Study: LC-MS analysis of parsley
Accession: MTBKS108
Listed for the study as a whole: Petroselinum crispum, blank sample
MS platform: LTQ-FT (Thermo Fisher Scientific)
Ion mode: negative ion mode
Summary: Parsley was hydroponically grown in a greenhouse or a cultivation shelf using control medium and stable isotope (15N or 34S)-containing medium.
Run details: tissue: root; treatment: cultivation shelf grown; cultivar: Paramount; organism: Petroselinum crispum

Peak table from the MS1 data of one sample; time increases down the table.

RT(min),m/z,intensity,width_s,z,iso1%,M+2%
47.94,559.8882,2.0e4,44,-,-,-
47.94,676.6040,2.0e4,24,-,-,-
47.94,575.1985,2.0e4,13,-,-,-
47.94,481.9963,2.0e4,36,-,-,-
47.94,649.1807,1.9e4,43,-,-,-
47.94,482.8593,1.8e4,29,-,-,-
47.94,974.7511,1.7e4,31,-,-,-
47.94,649.1865,1.5e4,41,-,-,-
47.94,425.1910,1.5e4,41,-,-,-
47.97,649.1597,7.0e4,39,-,-,-
47.97,612.6505,6.8e4,46,-,-,-
47.97,1299.6280,5.5e4,24,-,-,-
47.97,520.7189,4.9e4,41,-,-,-
47.97,479.8520,3.5e4,41,-,-,-
47.97,1299.3525,2.6e4,22,1,66,-
47.97,520.8446,2.2e4,22,-,-,-
47.97,518.2168,2.0e4,13,-,-,-
47.97,449.9444,1.8e4,29,-,-,-
47.97,670.7141,1.7e4,17,-,-,-
47.97,1299.5647,1.5e4,11,-,-,-
47.97,974.7637,1.4e4,29,-,-,-
47.97,649.0185,1.2e4,36,-,-,-
48.01,673.2255,6.5e4,41,-,-,-
48.01,650.1284,5.4e4,26,-,-,-
48.01,975.1840,4.2e4,34,-,-,-
48.01,671.9673,4.2e4,38,-,-,-
48.01,966.1337,4.1e4,38,-,-,-
48.01,1105.4670,3.7e4,46,-,-,-
48.01,560.7613,3.7e4,46,-,-,-
48.01,789.6214,3.5e4,18,-,-,-
48.01,552.7392,3.3e4,36,-,-,-
48.01,502.4909,2.4e4,39,-,-,-
48.01,368.5006,2.3e4,34,-,-,-
48.01,562.5159,2.3e4,36,-,-,-
48.01,480.7075,2.2e4,46,-,-,-
48.01,450.7902,1.9e4,46,-,-,-
48.01,747.8706,1.8e4,34,-,-,-
48.04,959.6871,6.9e4,44,-,-,-
48.04,967.4334,6.3e4,44,-,-,-
48.04,614.1601,5.4e4,29,-,-,-
48.04,1381.8319,4.6e4,22,-,-,-
48.04,1299.9585,4.5e4,24,-,-,-
48.04,610.5697,3.9e4,41,-,-,-
48.04,1343.8998,3.7e4,41,-,-,-
48.04,1143.2863,3.3e4,15,-,-,-
48.04,839.1701,3.2e4,48,-,-,-
48.04,450.5080,2.8e4,44,-,-,-
48.04,750.9947,2.4e4,38,-,-,-
48.04,449.3818,2.2e4,38,-,-,-
48.04,368.4949,2.1e4,48,-,-,-
48.04,921.2261,2.0e4,36,-,-,-
48.04,837.2156,1.9e4,23,-,-,-
48.04,563.5446,1.9e4,46,-,-,-
48.04,325.1416,1.9e4,18,-,-,-
48.04,325.1508,1.5e4,22,-,-,-
48.04,649.1962,1.3e4,41,-,-,-
48.08,562.0762,5.9e4,41,-,-,-
48.08,614.1719,4.9e4,20,-,-,-
48.08,517.9683,3.6e4,44,-,-,-
48.08,518.3417,3.3e4,36,2,96,-
48.08,518.0928,3.1e4,38,2,89,-
48.08,368.5078,2.6e4,22,-,-,-
48.08,611.9552,2.4e4,44,-,-,-
48.08,960.9697,2.3e4,38,-,-,-
48.08,345.4783,2.2e4,20,-,-,-
48.08,1129.4242,2.2e4,44,-,-,-
48.08,422.7986,2.1e4,41,-,-,-
48.08,448.2613,2.1e4,44,-,-,-
48.08,649.0904,2.0e4,38,-,-,-
48.08,749.4294,1.9e4,26,-,-,-
48.08,649.2130,1.7e4,29,-,-,-
48.08,479.2129,1.6e4,23,-,-,-
48.08,675.2145,1.6e4,11,-,-,-
48.08,1304.3021,1.4e4,24,-,-,-
48.08,649.2046,1.4e4,41,-,-,-
48.08,276.3815,1.4e4,20,-,-,-
48.11,747.0939,6.5e4,44,-,-,-
48.11,1124.1284,6.4e4,39,-,-,-
48.11,974.1790,6.3e4,16,2,100,-
48.11,748.6494,6.2e4,41,-,-,-
48.11,1127.6540,6.1e4,34,-,-,-
48.11,1122.3741,5.5e4,34,-,-,-
48.11,1034.2236,4.4e4,14,1,58,-
48.11,482.1040,4.1e4,44,-,-,-
48.11,520.3421,3.8e4,44,-,-,-
48.11,846.0813,3.7e4,44,-,-,-
48.11,751.7799,3.5e4,41,-,-,-
48.11,650.1218,2.8e4,26,-,-,-
48.11,516.2330,2.5e4,46,-,-,-
48.11,561.6371,2.4e4,48,-,-,-
48.11,690.9160,2.4e4,17,-,-,-
48.11,963.5448,1.9e4,41,-,-,-
48.11,517.2233,1.9e4,44,-,-,-
48.11,515.8625,1.7e4,19,-,-,-
48.11,649.2214,1.6e4,20,-,-,-
48.11,649.0795,1.5e4,36,-,-,-
48.11,345.4591,1.4e4,29,-,-,-
48.15,675.7561,5.6e4,44,-,-,-
48.15,519.9660,3.1e4,34,-,-,-
48.15,1153.3995,2.4e4,9,-,-,-
